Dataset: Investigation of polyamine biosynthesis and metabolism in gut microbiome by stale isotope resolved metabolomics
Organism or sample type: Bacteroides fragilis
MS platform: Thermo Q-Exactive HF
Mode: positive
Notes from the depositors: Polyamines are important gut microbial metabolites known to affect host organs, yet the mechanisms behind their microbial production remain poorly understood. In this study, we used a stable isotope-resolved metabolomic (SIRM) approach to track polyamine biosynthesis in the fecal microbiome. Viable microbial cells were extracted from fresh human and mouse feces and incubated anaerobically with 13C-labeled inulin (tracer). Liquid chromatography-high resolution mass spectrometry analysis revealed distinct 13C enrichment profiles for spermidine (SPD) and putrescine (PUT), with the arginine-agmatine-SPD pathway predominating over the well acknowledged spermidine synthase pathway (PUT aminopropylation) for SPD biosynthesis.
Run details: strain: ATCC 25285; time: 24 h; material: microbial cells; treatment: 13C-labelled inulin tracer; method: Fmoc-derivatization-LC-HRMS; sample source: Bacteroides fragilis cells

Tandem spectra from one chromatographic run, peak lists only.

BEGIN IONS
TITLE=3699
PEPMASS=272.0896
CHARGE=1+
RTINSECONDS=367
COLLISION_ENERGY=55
244.9491 2
206.0063 6
196.0219 11
190.0112 10
182.9903 31
178.0116 3
174.9850 7
173.0060 100
168.9746 10
166.9953 54
158.9904 2
157.0111 3
154.9953 19
88.0222 3
END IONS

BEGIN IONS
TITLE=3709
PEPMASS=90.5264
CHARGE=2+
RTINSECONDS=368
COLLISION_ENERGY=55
134.1379 6
131.9745 11
115.9643 11
113.9643 49
107.4762 10
93.3306 6
92.7413 6
88.0237 6
87.0046 24
79.0186 12
77.4533 5
77.4336 6
76.5161 8
74.4427 6
72.9378 9
71.4592 6
68.9529 100
68.6090 8
68.6050 5
68.5636 6
68.4643 7
68.4342 5
68.4032 6
67.9513 6
67.5108 8
65.8644 6
65.0394 12
64.2225 5
56.9657 40
55.4987 5
52.1336 6
END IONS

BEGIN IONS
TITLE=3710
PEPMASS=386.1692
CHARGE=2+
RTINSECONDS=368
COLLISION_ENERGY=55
381.8893 8
376.6232 8
363.0664 8
345.0556 13
330.0323 12
240.0954 9
230.9934 20
214.9988 44
211.4629 11
204.0063 9
180.0895 14
179.0859 100
178.0779 51
167.1410 8
145.0497 11
130.0656 11
128.1073 9
123.1173 11
120.0812 17
116.0710 15
107.0497 22
99.0445 11
92.2279 9
91.0548 17
86.0972 22
84.0814 11
84.0451 11
81.0707 11
73.0292 21
72.0816 24
70.0660 58
69.0706 18
68.1231 9
65.5893 10
62.0684 8
60.6875 10
END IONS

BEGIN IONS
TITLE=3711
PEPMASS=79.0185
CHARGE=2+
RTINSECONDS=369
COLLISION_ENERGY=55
120.0240 15
113.9639 3
106.7659 2
102.0133 3
97.0082 100
95.0497 7
88.0238 3
85.5210 6
79.0217 3
79.0187 3
77.2699 2
77.2154 2
76.5536 2
76.5160 10
72.9379 4
71.0046 2
68.2755 2
67.5106 7
65.5876 2
63.9986 3
60.9874 3
60.0451 3
56.9657 43
END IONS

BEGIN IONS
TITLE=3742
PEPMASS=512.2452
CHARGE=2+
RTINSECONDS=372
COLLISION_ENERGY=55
304.8772 2
206.7441 3
201.0696 6
180.0892 12
179.0859 100
178.0780 42
169.0975 9
127.0870 8
84.0815 4
72.0815 5
END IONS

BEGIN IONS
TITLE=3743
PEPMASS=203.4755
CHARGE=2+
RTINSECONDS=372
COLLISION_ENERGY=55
304.8665 8
200.5395 20
198.9710 19
191.5342 12
190.0211 9
189.5331 18
189.0310 100
186.0381 9
182.0217 21
181.5191 63
181.0164 36
180.9602 75
180.0262 21
176.0503 9
176.0388 8
176.0137 20
173.0061 18
172.5144 8
171.0268 15
169.6506 7
166.0658 9
136.9865 7
130.0654 11
121.0435 15
117.1152 8
105.0705 12
97.0083 17
88.2304 8
84.9604 27
77.4025 8
74.3638 7
68.4393 7
65.7650 7
60.8751 7
60.8329 9
56.9657 26
END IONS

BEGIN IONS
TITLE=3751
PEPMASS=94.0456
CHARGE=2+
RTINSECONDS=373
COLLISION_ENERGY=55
173.9818 10
171.9850 20
150.9659 34
148.9690 100
139.9687 8
132.9554 18
130.9584 57
123.9552 17
121.9583 53
105.9715 4
104.9081 7
104.8196 5
103.5083 8
102.7595 5
102.5095 27
100.4872 7
99.5366 9
98.9422 4
92.0002 25
91.5033 5
91.0549 9
91.0018 46
90.5315 10
81.9966 9
80.9321 9
80.6754 5
80.5728 5
76.8199 5
72.1641 5
71.0299 17
68.2610 5
67.0551 16
65.6118 4
65.5826 5
53.0395 5
52.9017 5
END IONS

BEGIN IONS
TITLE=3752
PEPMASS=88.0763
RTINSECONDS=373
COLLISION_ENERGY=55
88.0763 100
72.9989 1
70.0659 1
67.9524 1
END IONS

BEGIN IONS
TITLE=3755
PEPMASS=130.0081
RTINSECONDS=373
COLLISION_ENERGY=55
128.0624 2
120.0240 23
102.0137 2
97.0082 100
88.1128 3
78.9978 26
60.9873 7
END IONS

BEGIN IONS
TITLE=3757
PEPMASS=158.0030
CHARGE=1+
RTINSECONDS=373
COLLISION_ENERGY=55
148.0186 4
130.0082 4
125.0028 59
120.0239 8
106.9924 41
99.0446 4
97.0082 100
78.9978 39
60.9873 3
END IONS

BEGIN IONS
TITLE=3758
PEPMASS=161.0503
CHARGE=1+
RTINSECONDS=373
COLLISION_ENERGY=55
161.0504 14
138.0344 100
136.0552 4
120.0240 10
118.0449 2
100.0480 3
99.0447 2
97.0082 10
84.9605 2
78.9978 3
END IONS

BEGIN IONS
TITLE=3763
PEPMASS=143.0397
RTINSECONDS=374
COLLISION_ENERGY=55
138.0343 100
120.0240 62
102.0133 16
97.0083 71
84.9603 20
78.9978 32
60.9874 18
END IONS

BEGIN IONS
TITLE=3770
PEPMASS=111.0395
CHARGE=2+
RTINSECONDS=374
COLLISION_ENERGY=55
203.7620 62
198.9262 11
162.5367 11
128.0195 17
123.0138 14
117.6436 10
108.3360 10
108.0392 13
106.0045 20
105.5365 42
105.0038 61
102.0223 18
101.0256 15
100.0249 40
96.5313 60
94.0296 14
88.9528 13
86.9933 42
78.4514 13
77.3017 11
72.9341 11
71.1839 12
71.0995 11
70.9425 27
69.0706 12
68.9979 17
68.9529 100
68.2845 12
55.3635 11
55.0550 15
54.0228 9
50.1135 10
50.0385 10
END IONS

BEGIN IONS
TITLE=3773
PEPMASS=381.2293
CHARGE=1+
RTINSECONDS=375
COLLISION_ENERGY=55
352.0522 2
304.8742 2
202.1074 2
180.0891 9
179.0859 100
178.0779 31
159.0919 4
145.0493 2
130.0655 2
100.1126 14
99.0447 2
98.0971 3
86.0972 3
84.0814 3
81.0706 3
72.0814 3
70.0659 4
58.0661 2
END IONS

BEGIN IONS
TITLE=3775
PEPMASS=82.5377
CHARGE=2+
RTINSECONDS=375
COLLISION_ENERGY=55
150.9655 4
148.9688 10
146.0642 3
130.9584 5
121.9583 8
118.0353 8
100.0249 26
94.0457 3
92.4369 3
91.5428 5
88.0238 4
84.4600 3
82.5378 24
80.9321 6
80.8488 3
80.5353 4
80.0351 36
79.0185 9
76.5159 10
72.0286 11
71.5302 11
71.2246 3
71.0299 88
68.5270 4
68.4127 3
67.5107 16
65.7558 4
65.6980 3
63.2941 3
62.0247 5
60.9583 4
59.5220 6
58.9987 4
58.5055 5
56.9656 100
55.0550 8
END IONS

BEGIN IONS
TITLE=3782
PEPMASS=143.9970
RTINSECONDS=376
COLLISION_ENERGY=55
138.0344 74
121.9667 100
120.0928 15
120.0240 53
103.9561 17
102.9707 17
97.0082 40
84.9604 94
80.0622 18
80.0232 14
78.9979 23
65.0749 15
65.0304 14
64.9901 17
62.9299 71
60.9875 18
END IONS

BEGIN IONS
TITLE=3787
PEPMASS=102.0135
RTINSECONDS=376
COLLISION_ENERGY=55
102.0136 2
97.0082 100
78.9978 35
60.9874 11
END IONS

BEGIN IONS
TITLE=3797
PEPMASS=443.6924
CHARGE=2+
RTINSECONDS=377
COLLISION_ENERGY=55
871.2983 3
742.7069 3
359.8308 2
237.1241 5
235.1197 4
202.1077 8
188.0920 6
180.0891 15
179.0861 100
178.0781 56
159.0658 8
156.0769 15
145.0499 14
136.0762 6
135.9904 3
132.1855 3
130.0653 5
120.0811 4
115.0395 4
110.0719 16
101.0714 3
99.0448 12
98.3875 3
89.7165 3
88.0764 9
87.8493 3
87.0450 3
86.0971 6
84.0816 5
83.0861 3
80.7326 3
77.2505 3
70.0660 18
69.0706 20
68.3039 2
65.6726 3
END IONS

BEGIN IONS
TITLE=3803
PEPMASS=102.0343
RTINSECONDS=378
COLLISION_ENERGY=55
97.0082 100
78.9978 30
60.9873 11
END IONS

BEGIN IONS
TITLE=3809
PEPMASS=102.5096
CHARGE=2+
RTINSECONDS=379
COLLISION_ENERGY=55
120.0239 20
97.0081 100
78.9977 34
60.9873 12
END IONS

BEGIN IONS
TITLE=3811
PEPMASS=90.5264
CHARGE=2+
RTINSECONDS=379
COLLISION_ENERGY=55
156.7665 11
144.9395 10
137.1898 10
131.9745 18
117.4166 10
116.6492 10
113.9642 43
105.5366 11
96.5315 14
88.4803 10
87.0048 18
83.8833 13
76.5159 18
74.3471 9
71.2068 12
68.9529 100
68.3917 11
68.3874 11
65.8631 12
65.7320 12
65.0393 14
60.9124 10
56.9656 49
50.2027 10
END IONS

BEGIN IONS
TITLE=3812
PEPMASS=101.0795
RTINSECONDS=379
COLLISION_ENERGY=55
101.0796 27
98.0607 2
97.0082 100
82.0658 2
78.9978 34
69.0343 9
60.9873 12
58.0296 15
END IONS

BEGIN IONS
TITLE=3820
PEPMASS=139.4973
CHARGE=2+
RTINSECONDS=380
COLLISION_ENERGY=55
253.4162 10
202.1959 72
198.0015 20
197.6312 9
174.9851 100
165.2714 9
157.9347 10
147.8802 10
134.5298 8
129.9789 11
124.7977 8
116.9722 13
116.9666 14
98.8980 30
93.0704 10
83.0499 24
83.0424 9
82.6689 10
77.4128 10
74.0972 19
71.2271 9
71.0870 8
70.9425 13
70.5718 9
69.0342 28
68.9979 13
68.9529 9
68.7125 8
68.3213 9
68.2646 9
65.6603 8
64.4219 9
56.9656 14
53.2845 8
53.2304 8
52.9256 8
END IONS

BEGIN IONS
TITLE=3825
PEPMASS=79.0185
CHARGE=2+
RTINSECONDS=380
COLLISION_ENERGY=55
120.3212 2
120.0239 14
113.9641 3
105.0453 2
102.0135 2
97.0082 100
95.0497 6
88.0237 6
85.5211 7
80.6120 2
79.0219 3
76.5159 13
73.9475 3
72.9379 3
68.2701 2
67.5106 4
66.7834 2
65.5247 2
65.4973 2
63.9984 3
60.9872 3
60.0453 4
56.9657 47
53.0394 3
END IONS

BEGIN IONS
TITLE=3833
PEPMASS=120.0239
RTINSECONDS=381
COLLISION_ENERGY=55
120.0238 78
113.8458 29
103.0547 100
97.0081 88
93.0704 28
91.0548 97
END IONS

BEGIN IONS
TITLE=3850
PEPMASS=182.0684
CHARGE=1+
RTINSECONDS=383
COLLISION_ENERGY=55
182.0684 26
180.0847 3
176.9816 7
175.9846 3
174.9851 3
169.8945 6
169.0650 5
168.8956 2
154.9076 26
154.0734 25
153.9083 6
153.0703 100
152.0622 53
113.9641 3
END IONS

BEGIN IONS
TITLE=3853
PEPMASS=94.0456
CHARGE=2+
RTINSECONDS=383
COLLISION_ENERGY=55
177.4768 4
173.9823 6
171.9847 16
168.9763 4
166.9798 8
150.9657 28
148.9690 100
132.9554 14
131.9612 4
130.9585 45
123.9550 17
121.9581 49
105.0451 6
104.9082 6
102.5094 11
100.0070 8
99.5364 6
96.8892 4
92.0001 13
91.0549 8
91.0017 60
90.5313 7
82.9291 4
82.4767 4
81.9965 9
80.9319 15
77.2390 4
71.2140 4
71.0298 4
68.5096 4
67.0550 9
63.9294 4
60.8956 4
60.7920 4
56.9656 5
53.0393 4
END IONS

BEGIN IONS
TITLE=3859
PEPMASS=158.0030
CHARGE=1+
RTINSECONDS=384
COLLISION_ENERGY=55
148.0186 4
130.0082 4
125.0028 58
120.0239 8
106.9924 43
97.0081 100
78.9977 36
60.9873 3
END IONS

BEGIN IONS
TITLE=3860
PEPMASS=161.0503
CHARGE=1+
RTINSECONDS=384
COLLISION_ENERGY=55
161.0503 14
138.0343 100
136.0551 4
120.0240 9
97.0082 9
78.9978 2
END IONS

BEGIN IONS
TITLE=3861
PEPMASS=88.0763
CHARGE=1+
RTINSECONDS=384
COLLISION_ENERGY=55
88.0763 100
81.0145 1
67.9525 1
61.0735 1
END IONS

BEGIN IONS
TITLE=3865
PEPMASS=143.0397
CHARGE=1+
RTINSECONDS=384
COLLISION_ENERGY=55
138.0342 94
127.0185 7
120.0239 95
116.0851 6
102.0136 10
97.0081 100
84.9603 25
80.9425 6
80.9081 8
78.9977 40
60.9874 15
END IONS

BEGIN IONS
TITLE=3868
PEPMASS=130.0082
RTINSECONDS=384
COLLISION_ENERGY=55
128.0623 2
120.0239 25
102.0135 4
97.0081 100
88.1127 3
78.9977 26
60.9873 8
END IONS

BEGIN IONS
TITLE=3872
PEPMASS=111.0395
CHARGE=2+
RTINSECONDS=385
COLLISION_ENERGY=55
204.7561 57
171.7588 13
123.6587 14
123.0143 18
119.2631 14
118.0351 18
108.0393 17
107.0015 30
106.0047 23
105.5366 47
105.0038 100
100.0251 36
96.5315 52
95.0611 17
88.9530 17
84.4939 14
84.3897 15
84.1911 13
81.7757 14
77.3978 13
77.3761 13
71.7261 14
71.2059 14
70.9426 43
69.0707 30
68.9979 33
68.9830 19
68.9529 97
68.4349 14
68.3877 16
68.3228 15
68.2549 13
68.0059 16
65.6834 15
65.6340 15
56.9657 13
END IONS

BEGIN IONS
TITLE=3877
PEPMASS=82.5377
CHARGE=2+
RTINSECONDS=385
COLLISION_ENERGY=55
148.9691 7
130.9585 4
123.9550 3
123.0407 4
121.9583 8
118.0356 4
104.0436 3
100.0249 21
86.0718 2
82.5378 17
81.0339 2
80.9321 5
80.7558 3
80.0583 2
80.0351 25
79.0186 6
77.3794 3
76.5159 11
73.9990 2
72.0288 5
71.5303 10
71.0299 76
67.5107 21
65.7647 2
62.0247 4
60.9587 2
59.5218 2
58.9987 3
58.5055 8
56.9657 100
55.8178 2
55.0551 10
50.5169 2
50.3032 2
END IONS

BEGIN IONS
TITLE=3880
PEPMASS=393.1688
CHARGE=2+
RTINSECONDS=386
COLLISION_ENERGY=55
692.7938 6
645.6989 6
569.7762 4
365.0547 6
347.0443 8
304.8761 5
219.6351 5
208.6765 7
202.1071 6
180.0890 15
179.0859 100
178.0779 52
172.3704 5
171.1601 5
162.7761 5
156.0769 19
156.0698 5
149.0236 10
136.0759 7
120.0812 5
117.7232 4
110.0717 17
100.0875 7
99.0447 5
84.4293 4
81.0706 8
80.2905 4
76.6266 5
70.0659 14
68.0999 5
68.0462 4
END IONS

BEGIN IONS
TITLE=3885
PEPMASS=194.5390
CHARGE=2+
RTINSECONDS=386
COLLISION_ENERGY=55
325.1206 3
212.9767 5
207.9973 4
205.0767 13
190.0025 3
184.9819 13
184.9691 3
177.0702 19
176.0624 3
174.9852 7
168.9871 5
168.9748 4
167.0857 100
166.9713 74
166.0787 5
165.0701 21
156.9870 17
152.0624 11
152.0167 6
150.9765 36
149.0600 3
138.0550 3
135.0443 39
109.9592 38
108.9614 7
107.0496 9
105.1152 3
93.0705 5
82.4166 2
81.0706 3
79.0548 3
73.2718 2
67.0550 3
64.9775 2
58.0660 4
56.9657 10
END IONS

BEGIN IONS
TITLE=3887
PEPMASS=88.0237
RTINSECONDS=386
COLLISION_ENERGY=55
88.0222 74
70.0659 100
67.9525 50
56.0504 46
END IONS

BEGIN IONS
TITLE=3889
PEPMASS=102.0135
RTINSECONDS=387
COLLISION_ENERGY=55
102.0135 2
97.0082 100
78.9978 35
60.9873 13
END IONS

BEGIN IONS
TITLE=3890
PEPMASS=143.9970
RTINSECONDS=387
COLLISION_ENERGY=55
138.0343 34
121.9666 69
120.0239 42
103.9559 15
97.0082 58
84.9604 100
78.9976 27
68.0218 11
66.0143 13
65.9725 16
65.9703 13
62.9299 64
END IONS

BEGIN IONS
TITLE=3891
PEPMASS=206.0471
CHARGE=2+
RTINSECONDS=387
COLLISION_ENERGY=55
304.8774 14
239.3796 8
235.0506 8
213.0072 12
198.3775 7
189.0819 9
150.0267 13
149.0235 100
145.1017 8
130.0653 9
129.0702 8
121.1015 7
121.0288 11
120.0811 14
116.0535 12
111.0558 8
107.1561 7
107.0492 7
105.0705 34
101.8406 7
97.0082 10
91.0548 12
90.3074 7
88.0221 12
77.4975 8
71.3600 7
71.3266 8
71.2426 8
69.0706 10
68.6963 7
68.5432 8
64.8151 7
56.9657 23
55.5800 6
END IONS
